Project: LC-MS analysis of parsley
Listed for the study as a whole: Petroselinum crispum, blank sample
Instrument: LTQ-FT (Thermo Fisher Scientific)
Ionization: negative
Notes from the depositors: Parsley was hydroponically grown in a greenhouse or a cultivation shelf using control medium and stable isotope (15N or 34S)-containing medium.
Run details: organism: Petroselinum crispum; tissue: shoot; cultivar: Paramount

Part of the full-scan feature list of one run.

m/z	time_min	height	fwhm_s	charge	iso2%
552.5185	13.06	2.0e4	16	-	-
581.5951	13.10	3.3e4	11	-	-
526.2072	13.10	3.3e4	18	-	-
650.0213	13.10	2.9e4	13	-	-
672.2006	13.10	2.3e4	13	-	-
480.4506	13.10	2.3e4	16	-	-
690.6443	13.10	2.3e4	20	-	-
690.6553	13.14	1.9e4	26	-	-
145.8496	13.18	2.3e4	11	-	-
341.1044	13.21	3.8e4	16	1	-
581.6112	13.21	3.1e4	20	-	-
729.1908	13.21	3.0e4	22	-	-
526.2217	13.21	2.9e4	20	-	-
650.0325	13.21	2.8e4	26	-	-
341.1032	13.21	2.4e4	11	-	-
552.5306	13.21	1.9e4	20	-	-
377.0861	13.25	5.7e4	31	1	32
729.2543	13.25	3.7e4	22	1	14
404.0973	13.25	2.8e4	20	1	-
1413.4671	13.25	2.5e4	22	1	25
727.2158	13.29	5.7e4	22	-	-
207.0512	13.29	4.9e4	29	-	-
581.6192	13.29	3.8e4	7	-	-
650.0430	13.29	3.1e4	7	-	-
690.6649	13.29	2.2e4	18	-	-
426.1258	13.29	2.1e4	22	-	-
736.7123	13.29	2.1e4	11	-	-
552.5380	13.29	2.0e4	11	-	-
505.1420	13.32	1.9e4	16	-	-
733.2061	13.36	2.4e4	28	2	-
533.1367	13.36	2.2e4	20	-	-
681.2107	13.36	2.0e4	26	1	-
480.4657	13.36	1.7e4	26	-	-
491.1259	13.36	1.7e4	13	-	-
813.1926	13.40	3.0e4	9	-	-
829.2946	13.40	2.4e4	9	-	-
768.2421	13.40	2.3e4	18	1	-
903.2670	13.40	2.2e4	17	2	-
773.2207	13.40	1.9e4	13	-	-
431.1049	13.40	1.8e4	16	-	-
1233.4010	13.43	8.7e4	13	1	21
1061.3200	13.43	4.3e4	11	1	35
904.2647	13.43	3.3e4	20	2	-
1074.3268	13.43	2.5e4	19	2	-
845.2775	13.43	2.4e4	13	-	-
1245.3854	13.43	2.3e4	15	2	-
933.2931	13.47	1.0e5	11	1	-
551.1834	13.47	9.5e4	13	1	-
591.1779	13.47	7.7e4	11	1	-
781.2031	13.47	5.0e4	17	-	-
783.1877	13.47	4.6e4	17	1	-
779.1857	13.47	2.3e4	11	-	-
566.1574	13.47	2.2e4	15	-	-
1275.4096	13.47	1.7e4	13	-	-
526.2129	13.51	5.5e4	30	-	-
711.2198	13.51	3.9e4	13	-	-
690.6464	13.51	3.7e4	26	-	-
736.6969	13.51	3.4e4	45	-	-
1053.3347	13.51	3.1e4	11	1	-
1123.3172	13.51	2.8e4	15	1	63
442.0223	13.51	2.6e4	35	-	-
943.2551	13.51	2.5e4	17	-	-
850.0227	13.51	2.5e4	41	-	-
789.3112	13.51	2.3e4	30	-	-
1004.5724	13.51	2.2e4	32	-	-
439.0766	13.51	2.1e4	19	-	-
409.2793	13.51	2.0e4	28	-	-
533.1838	13.51	1.9e4	24	1	-
985.2892	13.51	1.8e4	11	-	-
399.1144	13.51	1.8e4	13	-	-
334.8654	13.51	1.8e4	26	-	-
1105.3056	13.54	1.1e5	26	1	-
533.1613	13.54	8.3e4	17	1	8
1379.4555	13.54	5.8e4	15	1	23
581.6201	13.54	5.2e4	19	-	-
526.2258	13.54	5.0e4	22	-	-
650.0438	13.54	4.5e4	24	-	-
480.4678	13.54	3.4e4	19	-	-
690.6707	13.54	3.1e4	26	-	-
552.5394	13.54	2.9e4	19	-	-
1105.0506	13.54	2.9e4	22	-	-
442.0329	13.54	2.3e4	33	-	-
850.0434	13.54	2.2e4	17	-	-
789.3363	13.54	1.8e4	15	-	-
1004.5966	13.54	1.7e4	19	-	-
1267.3593	13.57	7.6e4	13	1	19
531.1569	13.57	5.1e4	28	1	-
613.9299	13.57	3.9e4	19	-	-
736.7102	13.57	3.3e4	17	-	-
565.1619	13.57	2.8e4	22	-	-
526.2408	13.57	2.1e4	17	-	-
925.2429	13.61	7.1e4	17	1	17
503.1618	13.61	6.2e4	26	-	-
613.9075	13.61	4.1e4	26	-	-
480.4584	13.61	3.3e4	28	-	-
693.2081	13.61	2.6e4	15	-	-
613.9203	13.61	2.6e4	54	-	-
695.2003	13.61	1.9e4	15	-	-
920.8625	13.61	1.9e4	42	-	-
603.1243	13.61	1.8e4	15	-	-
1227.7928	13.61	1.7e4	15	-	-
650.0205	13.65	4.9e4	26	-	-
650.0050	13.65	4.9e4	15	-	-
526.1975	13.65	4.8e4	9	-	-
526.2058	13.65	4.6e4	22	-	-
581.5947	13.65	4.2e4	22	-	-
613.8976	13.65	3.7e4	9	-	-
1381.2232	13.65	3.7e4	11	-	-
552.5069	13.65	3.3e4	15	-	-
480.4505	13.65	3.1e4	22	-	-
480.4445	13.65	2.9e4	15	-	-
552.5159	13.65	2.6e4	26	-	-
736.6827	13.65	2.3e4	26	-	-
409.2737	13.65	2.2e4	19	-	-
442.0154	13.65	2.2e4	18	-	-
526.1876	13.65	1.8e4	13	-	-
1112.3956	13.65	1.8e4	17	-	-
789.2931	13.65	1.7e4	17	-	-
1004.5447	13.65	1.7e4	15	-	-
581.6297	13.72	3.8e4	13	-	-
526.2339	13.72	3.8e4	28	-	-
613.9418	13.72	3.0e4	11	-	-
1007.3285	13.72	2.2e4	22	-	-
993.2088	13.72	2.1e4	18	-	-
1107.3111	13.72	2.0e4	22	-	-
442.0400	13.72	2.0e4	24	-	-
526.2515	13.72	1.9e4	11	-	-
383.1255	13.72	1.7e4	17	-	-
381.1042	13.72	1.7e4	13	-	-
650.0702	13.72	1.7e4	15	-	-
947.2711	13.72	1.7e4	11	-	-
179.0557	13.76	5.7e4	9	-	-
441.0721	13.76	3.1e4	19	-	-
723.2197	13.79	2.7e4	11	-	-
545.1720	13.79	2.2e4	13	-	-
371.1197	13.83	7.4e4	19	1	-
751.1902	13.83	5.4e4	11	-	-
612.1895	13.83	3.1e4	11	-	-
863.2874	13.83	2.8e4	9	-	-
1093.3056	13.83	2.6e4	11	-	-
637.2194	13.83	2.5e4	9	-	-
373.1353	13.87	2.9e4	32	-	-
781.2013	13.90	7.2e4	8	1	-
439.0859	13.90	6.8e4	8	1	-
179.0560	13.90	6.2e4	15	-	-
489.1825	13.90	6.2e4	11	1	-
341.1092	13.90	5.6e4	10	-	-
387.1145	13.90	5.0e4	12	-	-
519.1932	13.90	2.3e4	8	-	-
609.1885	13.93	4.9e4	12	1	-
267.0723	13.93	2.3e4	10	-	-
491.1616	13.93	2.1e4	8	-	-
769.2013	13.93	1.8e4	8	-	-
961.2641	13.97	9.9e4	11	-	-
537.2038	13.97	8.9e4	8	-	-
210.0696	13.97	5.0e4	6	-	-
433.1199	13.97	4.3e4	11	-	-
625.2194	13.97	2.7e4	8	-	-
353.1091	13.97	2.6e4	12	-	-
563.1828	14.00	7.1e4	13	1	-
813.2509	14.00	5.4e4	6	1	-
771.2404	14.00	5.4e4	8	-	-
815.2671	14.00	5.1e4	6	-	-
857.2776	14.00	3.5e4	9	-	-
419.1044	14.00	3.3e4	6	-	-
603.1250	14.00	3.1e4	6	-	-
581.6231	14.00	2.8e4	9	-	-
653.2139	14.00	2.7e4	20	-	-
526.2343	14.00	2.6e4	8	-	-
535.1882	14.00	2.2e4	38	-	-
711.2200	14.00	2.1e4	8	-	-
845.2770	14.00	1.7e4	12	-	-
1109.3613	14.04	9.9e4	5	-	-
637.1829	14.04	8.8e4	23	1	-
947.3081	14.04	6.0e4	7	1	-
1123.3398	14.04	5.9e4	5	1	-
649.1827	14.04	4.9e4	10	-	-
607.1725	14.04	4.5e4	21	1	-
473.1514	14.04	4.2e4	11	-	-
1147.3398	14.04	3.9e4	5	-	-
690.6447	14.04	2.5e4	10	-	-
547.1518	14.04	2.1e4	7	-	-
811.2351	14.04	1.8e4	7	-	-
323.0287	14.04	1.8e4	7	-	-
931.2775	14.04	1.7e4	12	-	-
593.1932	14.04	1.7e4	5	-	-
943.2765	14.06	8.8e4	5	1	-
779.2083	14.06	6.5e4	10	-	-
739.2137	14.06	6.4e4	12	1	-
957.2553	14.06	6.3e4	5	-	-
513.1097	14.06	6.0e4	8	-	-
1014.1644	14.06	5.1e4	8	1	-
737.2343	14.06	4.7e4	10	1	-
650.0279	14.06	3.5e4	16	-	-
613.9105	14.06	3.0e4	14	-	-
1047.2873	14.06	3.0e4	10	1	-
613.9219	14.06	2.4e4	10	-	-
1105.0285	14.06	2.3e4	14	-	-
799.2707	14.06	2.1e4	8	-	-
552.5311	14.06	2.1e4	12	-	-
909.2339	14.06	2.0e4	5	-	-
346.0559	14.06	2.0e4	10	-	-
839.1363	14.06	2.0e4	5	-	-
767.2445	14.06	1.9e4	8	-	-
471.1355	14.09	7.4e4	10	-	-
617.1203	14.09	6.9e4	10	1	-
306.0767	14.09	6.8e4	10	-	-
497.1145	14.09	4.7e4	8	1	-
261.0731	14.09	4.7e4	10	-	-
675.1620	14.09	4.4e4	8	-	-
646.1569	14.09	3.8e4	10	1	-
613.1404	14.09	3.6e4	10	1	102
309.0464	14.09	3.5e4	10	-	-
914.2717	14.09	3.4e4	8	1	-
952.2504	14.09	3.3e4	8	1	-
427.1095	14.09	3.0e4	10	-	-
981.2557	14.09	3.0e4	10	-	-
561.1671	14.09	2.9e4	8	-	-
1381.2333	14.09	2.9e4	27	-	-
633.1877	14.09	2.8e4	10	-	-
581.5752	14.09	2.8e4	7	-	-
526.1904	14.09	2.8e4	10	-	-
649.9931	14.09	2.7e4	9	-	-
599.1575	14.09	2.3e4	6	-	-
397.0623	14.09	2.2e4	10	-	-
737.1986	14.09	2.2e4	12	-	-
928.2509	14.09	2.2e4	8	1	-
765.1929	14.09	2.2e4	8	1	-
690.6322	14.09	2.0e4	12	-	-
133.0141	14.09	2.0e4	15	-	-
690.6169	14.09	1.9e4	9	-	-
777.1923	14.09	1.8e4	17	1	-
480.4362	14.09	1.8e4	12	-	-
779.1734	14.09	1.7e4	8	-	-
484.1043	14.12	6.5e4	10	1	-
617.1513	14.12	3.9e4	8	-	-
437.1050	14.12	3.3e4	10	-	-
650.0088	14.12	3.0e4	11	-	-
615.1558	14.12	2.7e4	8	-	-
482.1085	14.12	2.6e4	8	-	-
613.8980	14.12	2.3e4	12	-	-
1104.9963	14.12	1.9e4	17	-	-
637.2193	14.16	3.3e4	14	1	-
650.1872	14.16	2.0e4	19	-	-
783.2024	14.16	1.9e4	17	-	-
517.1408	14.20	5.8e4	18	1	-
203.0192	14.32	1.9e4	9	-	-
530.1727	14.35	2.3e4	17	1	-
203.0198	14.39	4.6e4	16	-	-
374.9971	14.43	3.1e4	9	1	-
759.1230	14.43	1.7e4	16	1	-
379.0519	14.59	2.5e4	34	1	19
649.0292	14.63	5.7e4	17	1	7
749.1616	14.63	3.0e4	20	1	9
787.1172	14.68	1.0e5	27	1	7
707.1881	14.68	3.3e4	34	1	8
991.1450	14.68	2.4e4	20	1	14
686.9849	14.68	1.7e4	24	1	17
1129.2330	14.72	3.4e4	26	1	17
887.2507	14.80	6.9e4	34	1	-
374.9972	14.80	2.4e4	22	1	-
203.0199	14.84	8.6e4	15	-	-
717.1127	14.88	2.4e4	44	1	7
445.1199	14.92	3.1e4	34	1	-
925.2070	14.92	2.2e4	27	1	11
515.1254	15.08	3.4e4	32	1	-
637.1832	15.08	2.4e4	39	1	6
533.1723	15.16	3.3e4	104	1	-
647.1076	15.16	2.2e4	30	1	8
551.1831	15.16	2.0e4	30	1	-
517.1410	15.16	1.9e4	34	-	-
439.0859	15.21	1.8e4	40	1	-
781.2024	15.25	2.1e4	35	1	-
817.2458	15.25	2.0e4	35	-	-
705.1126	15.37	1.8e4	41	1	6
875.2508	15.59	4.3e4	55	1	-
441.0722	15.59	2.5e4	103	1	-
1105.2330	15.59	2.5e4	45	1	18
421.0026	15.63	8.6e4	48	-	-
783.1869	15.63	1.8e4	87	1	-
763.1173	15.67	8.4e4	45	-	-
695.1881	15.67	3.5e4	55	1	-
650.9852	15.67	2.0e4	42	1	16
191.0197	15.71	4.4e4	53	1	-
191.0194	15.71	4.3e4	29	1	-
764.1212	15.81	1.9e4	50	-	-
191.0200	15.85	4.2e4	37	-	-
387.1144	15.94	4.7e4	59	-	-
387.1143	16.30	5.6e4	13	1	-
341.1091	16.30	3.5e4	114	1	-
191.0199	16.43	2.0e4	38	-	-
387.1143	17.69	5.4e4	142	-	-
685.1825	18.03	1.8e4	193	-	-
517.1407	18.51	5.9e4	64	-	-
470.1514	18.66	2.9e4	61	1	3
549.1666	20.45	7.3e4	17	1	3
503.1613	20.45	5.1e4	17	1	2
637.1827	20.45	3.0e4	17	1	5
643.1721	20.45	2.7e4	48	1	-
297.1193	20.62	4.4e4	14	1	-
603.1778	20.67	4.0e4	15	1	-
343.1248	20.67	3.8e4	16	1	-
563.1830	20.67	3.5e4	10	1	-
519.1569	20.67	2.8e4	10	1	-
646.1573	20.71	4.5e4	6	1	-
914.2729	20.71	3.5e4	6	-	-
346.0560	20.71	2.7e4	12	1	-
943.2775	20.71	2.6e4	6	-	-
644.1621	20.71	2.0e4	6	-	-
306.0767	20.74	8.6e4	9	1	25
617.1518	20.74	8.6e4	9	-	-
615.1561	20.74	8.4e4	9	-	-
662.1013	20.74	5.1e4	9	1	-
431.1772	20.74	4.4e4	9	1	-
570.1528	20.74	2.5e4	6	-	-
261.0732	20.74	2.4e4	9	-	-
737.2350	20.74	2.4e4	9	1	-
928.2516	20.74	2.0e4	9	-	-
796.1598	20.74	1.9e4	7	1	-
655.1354	20.74	1.8e4	6	-	-
309.0760	20.74	1.8e4	9	-	-
475.1670	20.77	2.0e4	9	1	-
441.0888	20.77	1.9e4	12	1	-
563.2195	20.77	1.9e4	7	-	-
191.0193	21.06	2.4e4	21	-	-
191.0200	21.16	2.6e4	18	1	3
191.0198	21.16	2.5e4	21	1	3
421.0024	21.16	2.4e4	21	1	8
295.1034	21.42	5.2e4	9	1	2
295.1034	21.52	6.2e4	19	1	2
613.1400	23.67	4.0e4	27	1	105
661.1822	25.15	6.1e4	51	1	5
473.1333	25.64	2.9e4	11	1	3
645.1882	25.69	5.7e4	39	1	-
359.0985	25.69	2.5e4	14	1	-
389.1090	25.74	3.3e4	64	1	-
387.0934	26.07	6.8e4	14	1	1
409.1717	26.11	3.7e4	30	1	-
536.1127	26.16	2.3e4	55	1	4
339.1298	26.20	6.6e4	13	1	1
385.1353	26.20	4.8e4	13	1	1
455.1409	26.20	1.9e4	13	1	-
477.1251	26.25	2.3e4	66	-	-
421.1352	26.38	6.8e4	27	1	2
375.1298	26.38	2.8e4	16	1	-
439.1458	26.38	1.9e4	16	1	-
393.1768	26.66	2.5e4	17	1	-
409.1716	26.75	4.1e4	36	-	-
357.1404	26.80	1.7e4	14	1	-
389.1090	27.02	7.3e4	13	1	1
541.2138	27.02	3.0e4	19	1	2
363.1662	27.07	2.1e4	14	-	-
393.1769	27.07	1.7e4	16	1	-
309.1193	27.12	3.6e4	48	-	-
451.1460	27.25	1.9e4	16	1	-
536.1128	27.29	6.0e4	13	1	-
591.2143	27.29	2.6e4	18	1	-
671.2402	27.34	9.2e4	10	1	5
375.1299	27.34	6.7e4	13	1	-
357.1193	27.34	1.8e4	13	1	-
659.2766	27.38	3.9e4	42	1	5
477.1251	27.42	6.1e4	13	1	-
691.2663	27.60	2.1e4	13	1	-
397.1352	27.68	3.5e4	13	1	-
511.2034	27.73	2.4e4	13	1	-
350.1459	27.95	5.3e4	13	1	-
507.1722	27.95	3.8e4	16	1	-
553.1778	27.95	2.1e4	16	1	-
350.0720	27.99	2.2e4	31	1	-
395.1561	28.03	6.5e4	21	1	2
683.1695	28.03	2.0e4	18	1	-
441.1615	28.08	7.6e4	21	1	2
807.2955	28.08	4.3e4	18	1	9
839.2846	28.08	2.8e4	18	1	8
327.1299	28.20	3.2e4	13	1	-
361.1143	28.20	2.6e4	15	1	-
887.2512	28.33	4.6e4	12	1	-
683.1696	28.33	2.5e4	12	1	4
891.2794	28.37	5.1e4	12	1	7
681.1740	28.37	1.7e4	12	1	-
311.1350	28.45	2.3e4	18	1	-
411.1875	28.59	1.9e4	28	1	-
517.1595	28.63	7.0e4	33	1	3
407.1560	28.67	6.8e4	16	1	-
361.1507	28.67	3.1e4	13	1	-
421.1353	28.72	6.6e4	15	1	-
535.1671	28.72	1.8e4	18	1	-
461.1302	28.80	4.2e4	13	1	-
481.1929	28.84	4.9e4	15	1	-
565.1775	28.93	5.3e4	13	1	4
429.1404	28.93	3.0e4	13	1	-
895.3076	28.93	1.7e4	10	1	-
401.1666	28.97	3.4e4	15	1	-
459.1720	29.01	2.5e4	13	1	-
413.1667	29.01	2.0e4	13	1	-
323.1351	29.06	2.6e4	28	1	-
493.1927	29.10	3.8e4	13	1	-
611.2193	29.10	2.5e4	16	1	-
381.1768	29.14	3.9e4	16	1	-
389.1091	29.14	2.3e4	13	1	-
